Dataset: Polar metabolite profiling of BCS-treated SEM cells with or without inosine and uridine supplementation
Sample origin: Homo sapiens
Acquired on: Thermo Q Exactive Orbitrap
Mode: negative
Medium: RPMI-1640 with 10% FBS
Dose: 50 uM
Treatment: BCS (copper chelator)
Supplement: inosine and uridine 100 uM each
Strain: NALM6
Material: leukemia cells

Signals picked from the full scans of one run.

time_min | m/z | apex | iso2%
10.88 | 285.025 | 3.6e5 | -
10.88 | 440.998 | 3.0e5 | -
10.88 | 193.036 | 2.6e5 | -
10.88 | 371.538 | 1.9e5 | -
10.88 | 929.302 | 1.6e5 | -
10.88 | 343.031 | 1.6e5 | -
10.88 | 522.078 | 1.4e5 | -
10.88 | 338.066 | 1.2e5 | -
10.88 | 259.977 | 9.5e4 | -
10.88 | 425.094 | 8.7e4 | -
10.88 | 241.036 | 7.2e4 | -
10.88 | 338.989 | 6.6e4 | -
10.88 | 129.057 | 6.3e4 | -
10.88 | 181.027 | 6.2e4 | -
10.88 | 469.084 | 5.6e4 | -
10.89 | 495.043 | 3.6e5 | -
10.89 | 578.960 | 2.8e5 | -
10.89 | 744.086 | 2.4e5 | -
10.89 | 395.027 | 1.9e5 | -
10.89 | 197.997 | 1.3e5 | -
10.89 | 382.965 | 1.0e5 | -
10.89 | 173.027 | 7.3e4 | -
10.89 | 237.026 | 7.3e4 | -
10.89 | 119.036 | 6.7e4 | -
10.91 | 295.067 | 1.2e5 | -
10.91 | 494.047 | 1.2e5 | -
10.91 | 153.020 | 9.0e4 | -
10.91 | 257.030 | 8.9e4 | -
10.91 | 145.052 | 6.6e4 | -
10.91 | 737.998 | 5.9e4 | -
10.91 | 130.052 | 5.9e4 | -
10.91 | 286.919 | 5.8e4 | -
10.93 | 279.036 | 1.3e6 | -
10.93 | 426.070 | 1.2e6 | -
10.93 | 485.059 | 3.8e5 | -
10.93 | 439.034 | 2.9e5 | -
10.93 | 353.053 | 1.8e5 | -
10.93 | 497.058 | 1.8e5 | -
10.93 | 417.053 | 1.6e5 | -
10.93 | 337.022 | 1.5e5 | -
10.93 | 197.978 | 1.4e5 | -
10.93 | 484.063 | 1.2e5 | -
10.93 | 283.067 | 1.1e5 | -
10.93 | 479.085 | 7.4e4 | -
10.93 | 305.986 | 5.6e4 | -
10.95 | 313.004 | 1.1e6 | -
10.95 | 426.057 | 5.6e5 | -
10.95 | 100.988 | 5.0e5 | -
10.95 | 441.050 | 1.5e5 | -
10.95 | 443.013 | 1.4e5 | -
10.95 | 254.979 | 1.3e5 | -
10.95 | 467.085 | 1.2e5 | -
10.95 | 93.035 | 7.0e4 | -
10.95 | 397.043 | 6.7e4 | -
10.95 | 428.045 | 5.9e4 | -
10.97 | 409.099 | 6.5e5 | -
10.97 | 239.004 | 2.6e5 | -
10.97 | 247.007 | 2.0e5 | -
10.97 | 185.987 | 1.9e5 | -
10.97 | 165.049 | 1.2e5 | -
10.97 | 146.019 | 1.0e5 | -
10.97 | 85.004 | 5.9e4 | -
10.97 | 178.052 | 5.7e4 | -
10.99 | 408.059 | 4.5e5 | -
10.99 | 312.008 | 3.0e5 | -
10.99 | 167.046 | 2.1e5 | -
10.99 | 505.083 | 1.6e5 | -
10.99 | 340.982 | 1.5e5 | -
10.99 | 377.016 | 1.2e5 | -
10.99 | 318.992 | 9.8e4 | -
10.99 | 277.018 | 8.5e4 | -
10.99 | 461.093 | 8.4e4 | -
10.99 | 368.966 | 6.8e4 | -
11.01 | 96.960 | 1.1e6 | -
11.01 | 265.020 | 1.0e6 | -
11.01 | 393.048 | 4.2e5 | -
11.01 | 365.017 | 4.0e5 | -
11.01 | 338.966 | 3.4e5 | -
11.01 | 336.057 | 2.0e5 | -
11.01 | 406.044 | 1.1e5 | -
11.01 | 124.042 | 8.3e4 | -
11.01 | 309.992 | 7.6e4 | -
11.01 | 87.020 | 5.9e4 | -
11.03 | 233.011 | 1.3e6 | -
11.03 | 161.027 | 5.9e5 | -
11.03 | 232.015 | 3.4e5 | -
11.03 | 245.011 | 3.0e5 | -
11.03 | 310.988 | 2.4e5 | -
11.03 | 396.970 | 1.6e5 | -
11.03 | 290.004 | 1.3e5 | -
11.03 | 364.021 | 1.3e5 | -
11.03 | 392.053 | 1.1e5 | -
11.03 | 139.024 | 9.4e4 | -
11.03 | 174.964 | 8.0e4 | -
11.03 | 399.058 | 7.4e4 | -
11.05 | 306.015 | 1.8e6 | -
11.05 | 261.006 | 6.3e5 | -
11.05 | 263.021 | 5.1e5 | -
11.05 | 322.971 | 3.6e5 | -
11.05 | 201.052 | 2.4e5 | -
